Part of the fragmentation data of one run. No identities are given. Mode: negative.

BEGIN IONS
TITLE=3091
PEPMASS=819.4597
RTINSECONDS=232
819.4586 999
816.8903 12
809.4575 24
808.5303 12
808.4704 35
808.4424 82
801.4619 24
790.4531 12
789.4579 90
789.3790 12
783.3306 12
749.3666 24
608.0452 12
607.0546 24
591.2508 12
591.0697 12
453.2119 12
401.0566 12
END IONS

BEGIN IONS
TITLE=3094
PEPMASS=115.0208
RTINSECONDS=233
97.9294 333
43.0012 999
41.9973 333
41.0061 333
END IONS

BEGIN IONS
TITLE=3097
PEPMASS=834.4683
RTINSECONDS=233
834.4627 999
775.4116 93
775.3802 116
747.4916 70
718.1393 23
620.2755 47
619.2889 477
606.2386 23
570.9056 23
463.2072 23
315.0556 23
311.1471 23
303.2271 47
283.2655 23
153.0019 23
152.9949 70
END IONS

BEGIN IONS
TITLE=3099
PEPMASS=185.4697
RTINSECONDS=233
114.0263 999
71.0119 22
42.0073 100
END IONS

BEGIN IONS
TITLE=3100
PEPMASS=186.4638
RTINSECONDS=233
115.0202 999
114.0248 80
71.0155 31
42.9994 155
END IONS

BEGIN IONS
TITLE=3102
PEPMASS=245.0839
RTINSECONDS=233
187.0434 191
156.9551 96
153.0262 48
128.9541 48
115.0187 999
100.9291 239
99.9223 96
84.9278 48
71.0119 48
58.0295 48
42.9994 96
41.9991 48
END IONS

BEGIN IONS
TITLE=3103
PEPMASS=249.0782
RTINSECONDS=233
249.0798 216
177.0530 22
159.0499 95
129.0339 22
115.0217 999
101.0265 22
99.0268 29
89.0240 511
74.0235 22
43.0021 43
END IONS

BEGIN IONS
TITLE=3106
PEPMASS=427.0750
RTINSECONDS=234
249.0753 999
155.0107 334
115.0248 167
111.0214 334
END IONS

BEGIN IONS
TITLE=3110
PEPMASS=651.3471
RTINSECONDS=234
651.3497 999
546.2852 364
546.2590 243
524.2678 121
459.2540 121
459.2269 121
437.2735 243
335.2856 121
280.0114 121
153.0001 243
END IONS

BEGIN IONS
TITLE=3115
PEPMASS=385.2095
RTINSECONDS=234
341.2092 500
299.2061 500
299.1890 500
173.0914 500
168.9952 500
129.0660 999
END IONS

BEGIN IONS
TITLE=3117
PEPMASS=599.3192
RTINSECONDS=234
599.3122 999
597.4492 11
597.4355 21
524.3104 11
524.2910 21
438.2530 11
437.2623 141
333.0463 11
315.0560 67
283.2612 42
243.0146 11
241.0079 69
222.9989 42
154.9951 11
153.9996 11
152.9934 298
92.9267 11
78.9646 21
END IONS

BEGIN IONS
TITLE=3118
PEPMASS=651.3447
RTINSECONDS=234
651.3541 802
649.2865 24
600.3136 48
599.3190 999
597.4218 24
597.4045 24
593.2562 24
533.2411 24
471.3145 24
471.2870 48
437.2652 72
335.2887 48
315.0510 72
283.2683 96
241.0188 24
240.9992 48
222.9968 24
152.9951 72
END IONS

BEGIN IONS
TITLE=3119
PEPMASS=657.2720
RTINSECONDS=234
651.3720 68
651.3254 272
600.3171 136
600.2069 68
599.3190 999
597.3290 136
597.2844 204
380.8745 68
315.0385 68
298.9752 68
152.9951 136
END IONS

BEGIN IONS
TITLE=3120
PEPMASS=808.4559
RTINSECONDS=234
808.4525 999
774.4659 39
749.3647 220
737.3773 59
737.3506 20
721.4879 39
657.2595 39
599.3122 39
599.2916 39
597.2809 20
552.2003 20
493.1503 20
481.1329 20
480.2980 20
456.0052 20
311.1574 39
255.2294 59
122.9839 20
END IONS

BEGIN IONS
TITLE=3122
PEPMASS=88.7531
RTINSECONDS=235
44.9986 25
43.0215 999
41.0052 644
END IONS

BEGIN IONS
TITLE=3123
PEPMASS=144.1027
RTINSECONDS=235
99.9210 500
89.0228 999
END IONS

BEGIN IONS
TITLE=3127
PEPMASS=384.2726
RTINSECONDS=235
340.2910 999
END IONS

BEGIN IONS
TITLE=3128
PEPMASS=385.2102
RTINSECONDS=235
341.2040 999
299.1988 999
228.1651 999
169.0884 999
129.0612 999
119.9502 999
102.0589 999
74.0261 999
59.0142 999
END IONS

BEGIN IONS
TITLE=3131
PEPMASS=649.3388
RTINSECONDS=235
649.3331 215
522.2757 89
436.2639 30
436.2433 89
435.2490 999
333.2848 60
281.2381 30
170.9977 30
152.9986 276
78.9571 30
END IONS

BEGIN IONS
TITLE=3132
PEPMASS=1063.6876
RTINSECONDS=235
649.3510 338
649.3223 508
522.3013 338
435.2578 999
END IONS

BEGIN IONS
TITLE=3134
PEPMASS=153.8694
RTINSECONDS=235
95.9704 999
79.9566 999
END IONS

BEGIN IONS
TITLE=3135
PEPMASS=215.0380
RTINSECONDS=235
171.0435 250
142.9243 500
126.9278 749
111.0201 999
99.0241 500
94.9203 250
89.0215 250
71.0144 500
59.0163 500
59.0077 250
41.9991 250
END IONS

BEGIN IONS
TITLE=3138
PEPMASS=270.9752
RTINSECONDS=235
252.9626 999
234.9451 333
208.9565 333
198.9478 333
187.0705 333
180.0555 333
154.9461 666
143.0469 666
136.9375 333
115.0505 333
115.0189 333
113.0652 333
111.0349 666
111.0216 333
94.9230 999
92.9280 333
87.0531 333
43.0003 999
END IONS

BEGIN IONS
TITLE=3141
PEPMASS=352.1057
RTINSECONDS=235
310.0776 86
309.0986 999
284.1060 86
193.0640 172
180.0555 86
162.8416 86
115.0219 172
92.9321 172
89.0281 86
END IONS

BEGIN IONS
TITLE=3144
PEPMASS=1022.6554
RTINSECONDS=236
1022.6669 463
598.3149 102
598.2840 102
597.2980 999
315.0510 102
315.0360 51
315.0210 51
281.2545 102
152.9933 152
END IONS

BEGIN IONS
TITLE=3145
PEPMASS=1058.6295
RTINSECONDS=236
1058.6383 999
1023.6242 39
1022.6713 197
1022.6399 118
1022.6264 118
1019.3982 39
597.3289 39
597.2980 258
END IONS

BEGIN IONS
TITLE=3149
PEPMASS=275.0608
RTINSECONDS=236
275.0608 333
215.0326 333
190.0361 333
187.0359 666
185.0255 666
180.0574 333
157.0310 999
115.0219 666
111.0290 666
89.0215 333
85.0121 666
61.9868 333
END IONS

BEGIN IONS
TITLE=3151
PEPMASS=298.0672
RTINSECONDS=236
270.9699 500
252.9693 999
243.8761 999
192.9976 500
186.0342 500
184.0596 500
174.9821 500
154.9461 500
154.0414 500
115.0234 500
115.0128 500
110.0613 500
END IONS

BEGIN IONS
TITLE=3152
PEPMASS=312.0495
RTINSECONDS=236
180.0536 999
180.0310 57
168.9842 57
168.0831 57
166.0797 57
166.0671 57
154.9479 57
149.0546 114
137.0493 171
111.0275 229
110.0613 57
110.0303 57
42.0046 57
END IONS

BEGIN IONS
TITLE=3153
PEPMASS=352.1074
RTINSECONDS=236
352.1105 121
309.1208 121
309.0961 999
284.1131 121
236.0772 121
193.0699 241
192.0559 121
192.0443 121
180.0498 241
137.0444 121
124.0458 241
89.0215 121
END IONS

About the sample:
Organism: Homo sapiens
Instrument: ABI Sciex 6600 TripleTOF
Run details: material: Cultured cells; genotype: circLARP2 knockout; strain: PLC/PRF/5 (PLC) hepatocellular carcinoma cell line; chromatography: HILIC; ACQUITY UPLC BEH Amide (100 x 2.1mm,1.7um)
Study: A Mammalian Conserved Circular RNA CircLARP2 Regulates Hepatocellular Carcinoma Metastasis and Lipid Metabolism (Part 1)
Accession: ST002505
